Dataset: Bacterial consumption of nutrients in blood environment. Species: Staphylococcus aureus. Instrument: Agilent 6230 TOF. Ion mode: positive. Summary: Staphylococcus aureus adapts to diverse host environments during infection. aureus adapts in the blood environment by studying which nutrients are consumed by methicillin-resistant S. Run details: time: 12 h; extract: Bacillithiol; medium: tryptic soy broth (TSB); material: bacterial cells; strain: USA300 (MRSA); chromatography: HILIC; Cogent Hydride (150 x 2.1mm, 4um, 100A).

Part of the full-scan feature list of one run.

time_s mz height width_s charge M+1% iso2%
550 235.171 4.9e6 17 1 12 -
550 352.252 1.5e6 12 1 18 3
550 469.330 5.9e5 10 1 23 4
550 586.408 8.3e4 8 1 28 7
551 491.313 3.3e6 14 1 23 4
551 725.466 8.2e4 8 1 34 10
552 676.376 5.9e4 14 1 33 10
553 237.178 7.5e4 19 1 9 -
556 118.087 1.2e7 26 1 7 1
556 374.234 8.1e5 20 1 17 3
556 58.066 5.2e4 24 - - -
557 559.298 1.1e5 18 1 26 6
559 442.221 1.1e5 22 1 18 4
559 219.212 6.1e4 29 1 14 -
560 191.180 1.6e5 18 1 12 -
560 325.142 9.4e4 27 1 14 -
561 208.061 7.7e4 17 1 9 -
562 257.154 8.1e6 17 1 12 1
567 79.990 2.4e5 33 - - -
567 97.005 2.3e5 33 - - -
568 138.039 9.4e4 37 - - -
569 283.169 1.5e5 13 - - -
571 144.104 6.0e4 14 1 12 -
573 102.127 2.6e5 148 - - -
573 177.139 2.3e5 37 - - -
573 166.088 6.8e4 15 - - -
574 80.049 7.0e4 71 - - -
575 241.159 1.2e5 17 1 19 5
576 371.247 2.3e5 19 1 20 4
577 400.184 7.0e4 11 1 20 7
579 198.115 4.2e5 56 1 10 -
580 181.099 6.2e5 57 - - -
580 182.107 5.7e4 63 - - -
581 140.070 2.6e6 57 1 6 1
583 378.177 5.7e4 46 - - -
587 477.212 9.0e4 25 1 23 13
587 101.075 7.1e4 71 - - -
589 302.121 1.3e5 52 1 15 7
589 319.137 9.8e4 50 - - -
589 499.194 9.7e4 27 1 21 13
589 521.175 5.7e4 42 1 22 15
590 374.187 1.3e5 18 1 19 -
591 367.245 2.4e5 70 - - -
591 134.119 8.7e4 143 - - -
591 235.127 5.9e4 15 - - -
592 257.107 7.2e4 12 - - -
594 353.229 7.6e4 69 1 28 -
595 368.248 6.6e4 70 - - -
597 130.160 3.3e5 140 - - -
600 74.097 1.1e6 76 1 5 -
601 263.107 6.4e4 69 - - -
601 115.123 6.0e4 75 - - -
604 256.173 5.2e4 65 - - -
606 489.216 5.3e4 57 - - -
607 383.154 1.7e5 107 - - -
607 381.193 1.1e5 11 1 19 -
607 183.085 5.4e4 72 - - -
613 131.118 8.2e4 59 - - -
613 208.111 5.2e4 14 - - -
614 732.643 1.6e5 12 1 52 15
616 340.130 1.0e5 11 - - -
616 205.065 9.9e4 68 - - -
616 246.092 8.8e4 69 - - -
619 830.676 1.1e5 11 1 56 19
619 247.173 9.0e4 64 - - -
620 713.599 1.4e5 11 1 50 13
620 808.694 7.9e4 10 1 57 18
621 691.618 3.7e5 10 1 49 13
622 439.198 1.0e5 10 - - -
623 664.582 1.0e5 9 1 49 12
624 413.183 6.1e4 9 1 17 -
626 623.556 6.4e4 14 1 46 11
627 152.120 1.8e5 15 1 9 -
632 147.107 5.8e4 121 - - -
635 221.191 2.3e5 25 1 13 -
639 104.107 2.2e7 27 1 8 -
639 243.190 1.7e6 14 1 12 34
639 207.211 3.2e5 11 1 12 1
639 445.313 8.6e4 15 1 24 9
646 60.080 1.8e5 126 - - -
646 321.207 1.3e5 20 1 17 -
655 391.177 1.4e5 6 1 19 -
656 409.188 7.7e4 6 1 20 -
658 231.176 9.4e4 7 1 15 -
659 247.172 1.5e5 39 1 15 -
660 223.080 1.3e5 6 - - -
661 462.214 2.1e5 7 1 24 5
661 181.103 1.7e5 52 - - -
661 368.187 6.2e4 6 - - -
662 140.073 6.4e5 47 - - -
662 268.108 3.2e5 6 1 13 2
662 480.225 6.2e4 6 - - -
663 198.116 9.6e4 41 - - -
665 132.004 7.2e4 63 - - -
668 339.146 7.8e4 5 - - -
669 131.118 1.3e5 42 - - -
670 310.157 5.4e4 6 - - -
673 325.130 1.7e5 6 1 14 -
676 230.191 1.6e5 7 1 14 -
677 397.188 2.3e5 5 1 18 5
679 318.174 1.1e5 6 - - -
688 424.199 5.2e5 5 1 18 3
690 261.095 2.4e5 54 - - -
690 142.135 1.2e5 8 - - -
691 495.235 9.6e4 5 1 24 7
692 324.104 5.5e4 47 1 15 -
693 283.077 1.1e5 47 - - -
694 735.407 1.8e5 6 1 40 11
694 713.425 1.0e5 7 1 41 11
694 198.162 6.5e4 9 - - -
694 149.020 5.0e4 65 - - -
696 90.976 1.2e5 63 - - -
696 190.049 8.2e4 64 - - -
698 156.079 1.0e6 6 1 8 -
698 178.062 2.0e5 6 - - -
699 173.033 5.5e4 66 - - -
701 149.130 1.9e5 59 - - -
702 555.370 6.8e4 6 1 34 -
702 413.225 6.1e4 6 1 22 -
702 278.197 5.3e4 5 - - -
703 175.123 1.5e6 5 1 8 -
703 200.180 2.8e5 8 1 12 1
703 260.167 9.5e4 7 - - -
703 292.205 5.9e4 5 - - -
705 133.098 9.6e5 6 - - -
705 116.071 1.0e5 6 - - -
705 371.204 6.0e4 4 - - -
706 188.180 1.0e5 7 1 12 -
707 229.160 2.2e5 18 1 15 -
709 147.115 5.7e6 7 1 8 -
709 130.087 2.6e5 7 - - -
709 385.219 2.5e5 6 1 19 8
709 169.095 8.2e4 6 - - -
709 598.337 5.1e4 5 1 33 -
710 258.117 2.8e6 7 1 10 2
710 296.123 8.4e5 5 1 13 6
710 448.187 1.5e5 5 1 16 -
711 280.099 3.7e6 8 1 10 2
711 348.086 6.9e4 8 1 13 -
711 515.220 5.9e4 5 - - -
712 537.201 6.1e5 5 1 19 5
712 174.127 4.4e5 8 1 10 -
712 540.179 1.1e5 9 1 21 8
712 518.197 8.6e4 8 1 24 9
715 111.022 1.6e5 6 - - -
715 90.507 1.1e5 8 - - -
715 131.535 9.9e4 8 - - -
715 112.018 6.2e4 8 1 16 12
716 111.057 1.7e5 17 - - -
716 119.567 1.5e5 19 - - -
716 90.547 1.2e5 13 - - -
716 99.053 9.1e4 21 - - -
716 102.553 7.4e4 16 - - -
716 185.070 6.4e4 13 1 22 17
716 131.571 5.2e4 10 - - -
717 196.185 2.9e5 5 1 16 -
719 188.144 2.0e6 8 1 10 -
719 259.092 2.4e5 22 - - -
719 599.395 2.0e5 7 1 36 8
719 300.206 9.3e4 6 2 33 -
719 635.371 5.3e4 7 1 37 38
720 242.076 1.2e5 22 - - -
721 240.213 2.0e5 6 1 19 -
723 226.196 1.3e5 8 1 15 6
724 143.003 7.7e4 21 1 7 -
724 131.056 5.7e4 33 - - -
724 90.029 5.6e4 27 - - -
725 107.044 4.5e5 31 - - -
725 127.558 3.8e5 28 - - -
725 78.023 3.7e5 28 - - -
725 148.073 3.6e5 29 - - -
725 156.580 3.3e5 31 2 19 -
725 136.066 2.8e5 32 1 3 -
725 98.536 2.2e5 30 - - -
725 119.050 2.2e5 30 - - -
725 139.564 1.9e5 30 - - -
725 201.048 1.7e5 22 - - -
725 69.515 6.5e4 28 - - -
725 110.541 6.3e4 30 - - -
725 148.577 6.1e4 29 - - -
725 63.005 5.9e4 29 - - -
725 107.545 5.7e4 31 - - -
725 110.020 5.2e4 36 - - -
726 165.091 1.3e5 33 2 19 -
726 210.125 8.9e4 13 1 11 -
727 94.573 2.5e5 7 - - -
727 189.140 2.0e5 7 - - -
727 115.086 1.2e5 8 - - -
727 123.595 6.8e4 8 - - -
731 300.206 5.2e4 7 2 34 -
732 599.395 2.6e5 7 1 34 8
735 161.131 3.1e6 9 1 9 -
735 144.104 1.3e5 9 - - -
736 399.235 8.1e4 10 1 19 9
737 202.160 2.5e6 8 1 11 1
741 208.185 3.0e5 8 1 15 2
754 234.186 5.0e4 6 - - -
755 217.160 5.9e5 6 1 12 -
756 203.144 3.2e5 5 1 12 1
756 144.151 2.2e5 5 - - -
756 170.168 7.8e4 9 - - -
756 485.365 6.8e4 7 1 28 8
757 174.163 2.3e5 5 1 11 -
758 256.208 1.4e5 5 1 18 -
758 103.123 7.5e4 6 - - -
759 188.180 4.2e6 6 1 11 1
760 210.162 5.7e4 6 - - -
761 200.180 5.5e4 6 - - -
762 224.181 8.8e4 5 1 16 -
763 331.241 1.2e5 4 1 19 -
763 283.076 8.0e4 9 1 11 6
764 229.208 4.2e5 5 - - -
765 257.204 5.3e4 5 - - -
766 158.168 4.1e5 4 1 10 -
769 256.208 1.2e5 5 - - -
769 127.123 6.5e4 5 - - -
771 146.167 1.1e7 5 1 9 -
771 73.587 4.8e5 4 - - -
771 72.081 3.4e5 6 - - -
771 156.152 3.2e5 5 1 10 -
771 94.100 3.0e5 6 - - -
771 129.139 1.8e5 5 - - -
771 102.607 1.5e5 4 - - -
771 65.073 7.0e4 4 - - -
771 112.112 5.9e4 5 - - -
771 384.271 5.8e4 5 - - -
771 202.196 5.4e4 5 - - -
771 51.058 5.2e4 4 - - -
772 170.168 4.1e5 5 1 11 -
772 217.208 7.2e4 6 - - -
773 160.183 2.8e5 4 1 10 -
773 199.196 7.2e4 6 - - -
773 408.269 6.1e4 3 - - -
774 187.196 2.4e6 5 1 12 -
774 216.212 7.2e4 4 - - -
776 259.219 1.0e5 4 - - -
777 245.239 2.3e5 4 1 22 -
779 203.227 1.5e5 4 1 12 -
779 451.309 1.2e5 5 1 28 -
779 189.164 5.3e4 5 - - -
779 216.223 5.1e4 4 - - -
782 202.196 4.0e5 5 - - -
783 242.239 1.5e5 5 1 15 -
783 259.266 6.4e4 5 1 17 -
787 285.282 1.0e5 5 - - -
787 133.122 5.1e4 60 - - -
793 199.034 8.2e4 113 - - -
793 221.066 6.2e4 103 1 10 -
795 133.133 3.0e5 11 - - -
800 158.005 5.6e4 93 - - -
801 254.240 6.2e4 6 1 19 -
819 307.267 6.5e4 8 1 24 -
822 295.266 7.0e4 10 1 25 -
827 441.795 5.9e4 13 2 55 -
842 264.224 6.3e4 10 1 21 -
846 441.795 6.1e4 13 1 18 -
888 178.138 5.0e4 15 2 19 -
894 205.066 6.2e4 166 - - -
930 477.211 5.7e5 116 1 21 12
